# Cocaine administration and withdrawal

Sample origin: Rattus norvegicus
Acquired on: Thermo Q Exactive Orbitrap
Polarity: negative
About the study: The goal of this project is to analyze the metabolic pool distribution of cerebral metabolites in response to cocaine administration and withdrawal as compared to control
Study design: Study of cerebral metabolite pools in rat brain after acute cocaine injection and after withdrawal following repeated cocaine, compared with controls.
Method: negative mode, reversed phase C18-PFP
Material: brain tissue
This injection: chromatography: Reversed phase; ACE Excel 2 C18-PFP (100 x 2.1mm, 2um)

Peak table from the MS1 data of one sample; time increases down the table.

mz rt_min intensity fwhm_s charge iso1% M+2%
840.6 5.82 6.4e3 3 - - -
877.4 5.82 2.7e4 8 - - -
250.7 5.82 1.6e4 4 - - -
637.7 5.82 1.6e4 3 - - -
858.3 5.82 1.5e4 3 - - -
941.2 5.82 1.4e4 5 - - -
956.2 5.82 1.4e4 4 - - -
515.2 5.82 1.4e4 2 - - -
971.1 5.82 1.3e4 3 - - -
918.9 5.82 1.3e4 2 - - -
361.4 5.82 1.2e4 3 - - -
308.4 5.82 1.1e4 3 - - -
940.0 5.82 1.1e4 3 - - -
882.4 5.82 1.0e4 5 - - -
979.9 5.82 1.0e4 5 - - -
821.8 5.82 1.0e4 5 - - -
696.2 5.82 1.0e4 4 - - -
699.7 5.82 8.7e3 9 - - -
698.7 5.82 8.6e3 2 - - -
710.5 5.82 8.0e3 3 - - -
781.6 5.82 6.3e3 3 - - -
885.6 5.82 6.2e3 6 - - -
630.0 5.83 3.2e4 3 1 63 -
227.2 5.83 3.0e4 3 - - -
369.1 5.83 2.5e4 3 - - -
980.9 5.83 2.0e4 3 - - -
339.3 5.83 1.7e4 5 1 33 -
368.4 5.83 1.4e4 5 - - -
448.4 5.83 1.3e4 3 - - -
729.7 5.83 1.2e4 5 - - -
846.3 5.83 1.1e4 6 - - -
962.7 5.83 1.1e4 3 - - -
466.5 5.83 1.0e4 2 - - -
654.4 5.83 1.0e4 5 - - -
381.4 5.83 9.5e3 3 - - -
91.0 5.84 4.7e4 3 - - -
643.9 5.84 2.9e4 3 - - -
382.3 5.84 2.4e4 2 - - -
443.3 5.84 1.7e4 2 - - -
857.4 5.84 1.6e4 2 - - -
89.0 5.84 1.6e4 16 - - -
372.2 5.84 1.3e4 6 - - -
702.8 5.84 1.3e4 4 - - -
701.7 5.84 1.1e4 7 - - -
354.4 5.84 1.1e4 5 - - -
697.2 5.84 9.4e3 11 - - -
449.2 5.84 9.1e3 5 - - -
736.6 5.84 9.0e3 7 - - -
735.2 5.84 8.9e3 2 - - -
992.9 5.84 8.4e3 2 1 93 -
474.5 5.84 6.8e3 6 - - -
393.4 5.85 4.5e4 5 - - -
556.2 5.85 3.6e4 2 1 54 -
685.3 5.85 3.5e4 3 1 56 -
897.4 5.85 3.1e4 2 1 61 -
901.2 5.85 2.5e4 8 - - -
629.4 5.85 2.5e4 3 - - -
567.9 5.85 2.4e4 3 1 59 -
861.9 5.85 2.4e4 8 - - -
651.9 5.85 2.0e4 2 - - -
644.5 5.85 1.7e4 3 - - -
772.5 5.85 1.3e4 5 - - -
665.2 5.85 1.1e4 2 - - -
975.9 5.85 1.0e4 2 - - -
748.9 5.85 7.6e3 6 - - -
135.0 5.85 6.9e3 5 - - -
904.9 5.85 2.4e4 4 - - -
570.1 5.85 2.3e4 2 1 44 -
444.4 5.85 1.2e4 2 - - -
694.1 5.85 1.1e4 3 - - -
428.8 5.85 1.0e4 3 - - -
946.0 5.85 1.0e4 3 - - -
746.6 5.85 9.6e3 4 - - -
929.4 5.85 7.2e3 3 - - -
684.4 5.86 3.8e4 8 - - -
981.2 5.86 2.1e4 1 1 51 -
905.4 5.86 2.1e4 10 - - -
341.3 5.86 2.0e4 3 - - -
664.2 5.86 1.5e4 2 - - -
985.2 5.86 1.3e4 10 - - -
943.7 5.86 1.2e4 5 - - -
896.4 5.86 1.0e4 4 - - -
967.3 5.86 9.0e3 6 - - -
990.4 5.86 8.8e3 4 - - -
854.4 5.86 8.1e3 5 - - -
962.2 5.86 7.1e3 6 - - -
507.6 5.87 2.3e4 3 - - -
913.3 5.87 1.6e4 5 - - -
946.6 5.87 1.5e4 3 - - -
881.7 5.87 1.3e4 7 - - -
353.5 5.87 1.2e4 3 - - -
730.6 5.87 1.2e4 8 - - -
972.0 5.87 1.1e4 5 - - -
691.9 5.87 1.1e4 2 - - -
228.5 5.87 1.0e4 3 - - -
441.2 5.87 9.5e3 7 - - -
951.0 5.87 8.7e3 5 - - -
659.0 5.87 3.5e4 2 - - -
675.8 5.87 1.8e4 8 - - -
938.0 5.87 1.7e4 8 - - -
